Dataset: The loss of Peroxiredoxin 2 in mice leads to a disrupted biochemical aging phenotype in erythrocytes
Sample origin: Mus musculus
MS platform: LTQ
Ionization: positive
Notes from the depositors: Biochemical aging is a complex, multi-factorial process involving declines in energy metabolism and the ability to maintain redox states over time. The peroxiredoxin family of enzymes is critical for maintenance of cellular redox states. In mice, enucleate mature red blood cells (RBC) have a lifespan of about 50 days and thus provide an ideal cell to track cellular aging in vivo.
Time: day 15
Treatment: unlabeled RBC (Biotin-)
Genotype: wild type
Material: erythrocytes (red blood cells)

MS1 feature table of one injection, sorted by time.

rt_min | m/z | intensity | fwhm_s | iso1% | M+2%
4.44 | 463.8 | 8.0e3 | 4 | - | -
4.44 | 348.1 | 6.4e3 | 8 | - | -
4.44 | 482.1 | 6.3e3 | 5 | - | -
4.45 | 103.2 | 3.3e4 | 71 | - | -
4.45 | 465.3 | 1.5e4 | 2 | 43 | 29
4.45 | 611.4 | 1.4e4 | 2 | 29 | -
4.45 | 468.1 | 9.9e3 | 2 | - | -
4.45 | 464.1 | 8.9e3 | 3 | - | -
4.45 | 526.0 | 6.8e3 | 3 | - | -
4.46 | 431.3 | 2.9e4 | 2 | - | -
4.46 | 408.7 | 1.5e4 | 10 | - | -
4.46 | 456.2 | 1.5e4 | 5 | - | -
4.47 | 315.2 | 1.7e4 | 6 | - | -
4.47 | 357.1 | 9.6e3 | 3 | - | -
4.47 | 504.1 | 1.6e4 | 3 | 47 | -
4.47 | 386.3 | 8.1e3 | 8 | - | -
4.48 | 119.1 | 1.2e4 | 17 | - | -
4.48 | 363.2 | 7.2e3 | 19 | - | -
4.49 | 411.4 | 4.6e4 | 11 | - | -
4.49 | 192.1 | 2.3e4 | 3 | - | -
4.49 | 640.4 | 1.0e4 | 3 | - | -
4.49 | 534.0 | 6.9e3 | 4 | 50 | -
4.49 | 353.2 | 6.5e3 | 6 | - | -
4.49 | 470.2 | 3.2e4 | 3 | 31 | -
4.49 | 220.0 | 3.1e4 | 6 | - | -
4.49 | 410.3 | 2.2e4 | 6 | - | -
4.49 | 296.1 | 1.4e4 | 7 | - | -
4.49 | 390.5 | 1.2e4 | 4 | - | -
4.49 | 539.0 | 1.1e4 | 3 | 56 | -
4.49 | 366.2 | 6.0e3 | 7 | - | -
4.50 | 230.1 | 2.9e4 | 2 | - | -
4.50 | 252.1 | 1.4e4 | 6 | - | -
4.50 | 405.1 | 1.2e4 | 3 | - | -
4.50 | 328.2 | 1.2e4 | 8 | - | -
4.50 | 538.1 | 9.0e3 | 4 | - | -
4.50 | 398.2 | 7.6e3 | 9 | - | -
4.50 | 522.1 | 7.5e3 | 5 | - | -
4.50 | 980.2 | 6.5e3 | 3 | 73 | -
4.50 | 539.2 | 6.3e3 | 6 | - | -
4.50 | 834.2 | 6.3e3 | 10 | - | -
4.51 | 409.3 | 1.9e4 | 4 | - | -
4.51 | 404.1 | 1.4e4 | 3 | - | -
4.51 | 475.4 | 1.1e4 | 3 | - | -
4.51 | 406.3 | 1.1e4 | 4 | - | -
4.51 | 504.1 | 1.6e4 | 2 | - | -
4.52 | 154.2 | 1.1e4 | 16 | - | -
4.52 | 425.3 | 9.8e3 | 18 | - | -
4.52 | 497.0 | 7.2e3 | 3 | - | -
4.53 | 453.4 | 1.5e4 | 11 | - | -
4.53 | 408.4 | 1.4e4 | 6 | - | -
4.53 | 292.1 | 1.0e4 | 18 | - | -
4.53 | 684.4 | 6.6e3 | 3 | - | -
4.53 | 483.7 | 6.2e3 | 4 | - | -
4.54 | 399.2 | 4.5e4 | 2 | 31 | -
4.54 | 270.1 | 2.9e4 | 3 | - | -
4.54 | 377.1 | 1.5e4 | 2 | - | -
4.54 | 378.1 | 9.2e3 | 2 | - | -
4.54 | 519.2 | 8.7e3 | 3 | - | -
4.54 | 528.0 | 7.2e3 | 3 | - | -
4.54 | 411.9 | 2.7e4 | 5 | - | -
4.54 | 214.2 | 2.7e4 | 4 | - | -
4.54 | 236.0 | 2.4e4 | 3 | - | -
4.54 | 384.3 | 1.4e4 | 10 | - | -
4.54 | 699.2 | 1.3e4 | 3 | - | -
4.54 | 375.5 | 7.2e3 | 2 | - | -
4.54 | 694.4 | 6.0e3 | 3 | - | -
4.55 | 342.2 | 1.0e4 | 4 | - | -
4.55 | 341.2 | 9.1e3 | 2 | - | -
4.55 | 310.1 | 7.9e3 | 13 | - | -
4.55 | 528.4 | 7.1e3 | 2 | - | -
4.56 | 343.2 | 1.8e4 | 3 | - | -
4.56 | 541.2 | 7.2e3 | 3 | - | -
4.56 | 421.1 | 6.6e3 | 3 | - | -
4.56 | 728.3 | 7.2e3 | 2 | - | -
4.56 | 558.2 | 6.3e3 | 5 | - | -
4.57 | 232.1 | 4.7e4 | 3 | - | -
4.57 | 624.9 | 1.1e4 | 1 | - | -
4.57 | 562.3 | 1.1e4 | 3 | - | -
4.57 | 404.6 | 6.1e3 | 3 | - | -
4.58 | 210.1 | 5.8e4 | 2 | - | -
4.58 | 208.2 | 4.7e4 | 2 | - | -
4.58 | 267.3 | 3.4e4 | 3 | - | -
4.58 | 254.1 | 1.7e4 | 3 | - | -
4.58 | 433.2 | 1.3e4 | 2 | - | -
4.58 | 563.2 | 6.7e3 | 2 | - | -
4.58 | 664.4 | 6.1e3 | 3 | - | -
4.59 | 233.2 | 4.1e4 | 2 | - | -
4.59 | 319.2 | 9.7e3 | 19 | - | -
4.59 | 266.2 | 8.9e3 | 15 | - | -
4.59 | 370.3 | 8.4e3 | 6 | - | -
4.59 | 583.0 | 7.5e3 | 2 | - | -
4.59 | 373.2 | 4.4e4 | 2 | - | -
4.59 | 372.2 | 3.8e4 | 2 | - | -
4.59 | 410.7 | 2.6e4 | 6 | - | -
4.59 | 374.2 | 2.5e4 | 2 | - | -
4.59 | 371.2 | 2.2e4 | 2 | - | -
4.59 | 375.2 | 2.1e4 | 2 | 39 | -
4.59 | 286.1 | 1.7e4 | 10 | - | -
4.59 | 467.3 | 1.1e4 | 3 | - | -
4.59 | 466.2 | 1.0e4 | 3 | - | -
4.59 | 886.4 | 8.6e3 | 2 | - | -
4.59 | 758.1 | 7.4e3 | 3 | - | -
4.59 | 442.2 | 7.4e3 | 6 | - | -
4.59 | 458.0 | 7.1e3 | 4 | - | -
4.59 | 463.1 | 6.9e3 | 3 | - | -
4.59 | 351.1 | 6.8e3 | 11 | - | -
4.59 | 460.0 | 6.6e3 | 3 | - | -
4.60 | 536.2 | 5.7e4 | 2 | 25 | 13
4.60 | 284.2 | 1.8e4 | 6 | - | -
4.60 | 578.0 | 1.8e4 | 3 | - | -
4.60 | 884.8 | 1.3e4 | 2 | - | -
4.60 | 465.2 | 1.2e4 | 2 | - | -
4.60 | 457.1 | 1.1e4 | 3 | - | -
4.60 | 552.1 | 1.1e4 | 2 | - | -
4.60 | 464.3 | 1.0e4 | 2 | - | -
4.60 | 580.0 | 8.6e3 | 2 | - | -
4.60 | 570.2 | 8.2e3 | 2 | - | -
4.60 | 571.1 | 8.2e3 | 2 | - | -
4.60 | 785.3 | 7.8e3 | 4 | - | -
4.60 | 772.7 | 7.3e3 | 1 | - | -
4.60 | 462.1 | 7.3e3 | 4 | - | -
4.60 | 575.3 | 6.6e3 | 2 | - | -
4.60 | 805.2 | 6.4e3 | 5 | - | -
4.60 | 585.3 | 6.1e3 | 2 | - | -
4.60 | 434.2 | 6.0e3 | 9 | - | -
4.61 | 326.3 | 1.6e4 | 8 | - | -
4.61 | 340.3 | 1.5e4 | 4 | 37 | -
4.61 | 312.2 | 1.4e4 | 5 | - | -
4.61 | 576.1 | 1.1e4 | 3 | - | -
4.61 | 573.3 | 1.0e4 | 4 | - | -
4.61 | 567.0 | 9.6e3 | 2 | - | -
4.61 | 349.1 | 8.4e3 | 7 | - | -
4.61 | 487.3 | 7.5e3 | 2 | - | -
4.61 | 598.4 | 6.2e3 | 5 | - | -
4.61 | 568.1 | 6.1e3 | 3 | - | -
4.61 | 596.3 | 1.0e4 | 2 | - | -
4.61 | 380.2 | 8.0e3 | 6 | - | -
4.61 | 836.2 | 7.4e3 | 2 | - | -
4.61 | 522.7 | 7.1e3 | 8 | - | -
4.61 | 444.1 | 6.8e3 | 4 | - | -
4.61 | 428.1 | 6.3e3 | 5 | - | -
4.62 | 270.2 | 3.7e4 | 3 | - | -
4.62 | 338.2 | 3.6e4 | 2 | - | -
4.62 | 334.0 | 3.5e4 | 2 | - | -
4.62 | 606.1 | 1.8e4 | 2 | 30 | -
4.62 | 339.2 | 1.6e4 | 3 | - | -
4.62 | 416.1 | 1.1e4 | 8 | - | -
4.62 | 414.3 | 8.0e3 | 4 | - | -
4.63 | 269.2 | 5.7e4 | 3 | - | -
4.63 | 337.2 | 4.1e4 | 2 | - | -
4.63 | 313.2 | 3.7e4 | 3 | - | -
4.63 | 335.2 | 1.9e4 | 5 | - | -
4.63 | 353.4 | 9.5e3 | 6 | - | -
4.63 | 422.2 | 9.2e3 | 3 | - | -
4.63 | 610.0 | 9.1e3 | 3 | - | -
4.63 | 358.2 | 9.0e3 | 8 | - | -
4.63 | 452.2 | 8.3e3 | 4 | - | -
4.63 | 804.4 | 7.7e3 | 4 | - | -
4.63 | 430.0 | 6.9e3 | 7 | - | -
4.63 | 496.2 | 6.3e3 | 9 | - | -
4.63 | 418.3 | 4.6e4 | 3 | - | -
4.63 | 207.0 | 3.5e4 | 63 | - | -
4.63 | 607.4 | 1.6e4 | 2 | - | -
4.63 | 322.3 | 1.6e4 | 7 | - | -
4.63 | 262.1 | 1.4e4 | 10 | - | -
4.63 | 596.9 | 9.3e3 | 3 | - | -
4.63 | 691.7 | 8.1e3 | 6 | - | -
4.63 | 421.2 | 6.5e3 | 5 | - | -
4.63 | 635.0 | 6.2e3 | 2 | - | -
4.64 | 177.0 | 3.8e4 | 88 | - | -
4.64 | 330.0 | 2.9e4 | 4 | - | -
4.64 | 261.1 | 2.6e4 | 4 | - | -
4.64 | 369.3 | 1.3e4 | 7 | - | -
4.64 | 613.3 | 8.0e3 | 3 | - | -
4.64 | 348.2 | 7.7e3 | 11 | - | -
4.64 | 612.5 | 7.3e3 | 2 | - | -
4.64 | 375.3 | 6.6e3 | 11 | - | -
4.64 | 632.4 | 6.3e3 | 7 | - | -
4.64 | 624.0 | 6.2e3 | 3 | - | -
4.65 | 628.0 | 2.6e4 | 2 | - | -
4.65 | 247.1 | 1.5e4 | 37 | - | -
4.65 | 352.2 | 1.4e4 | 3 | - | -
4.65 | 405.1 | 1.3e4 | 3 | - | -
4.65 | 630.1 | 1.1e4 | 3 | - | -
4.65 | 341.1 | 1.0e4 | 4 | - | -
4.65 | 357.3 | 9.9e3 | 6 | - | -
4.65 | 347.2 | 9.7e3 | 3 | - | -
4.65 | 634.6 | 1.4e4 | 3 | - | -
4.65 | 291.2 | 1.2e4 | 4 | - | -
4.65 | 631.3 | 8.5e3 | 1 | - | -
4.65 | 640.5 | 7.9e3 | 2 | - | -
4.65 | 625.5 | 6.2e3 | 3 | - | -
4.66 | 834.8 | 9.9e3 | 3 | - | -
4.66 | 519.6 | 7.0e3 | 5 | - | -
4.66 | 518.8 | 6.6e3 | 3 | - | -
4.66 | 641.8 | 6.5e3 | 2 | - | -
4.66 | 524.9 | 6.0e3 | 5 | - | -
4.66 | 609.6 | 6.0e3 | 4 | - | -
4.67 | 650.0 | 2.6e4 | 2 | - | -
4.67 | 651.3 | 1.7e4 | 2 | 52 | -
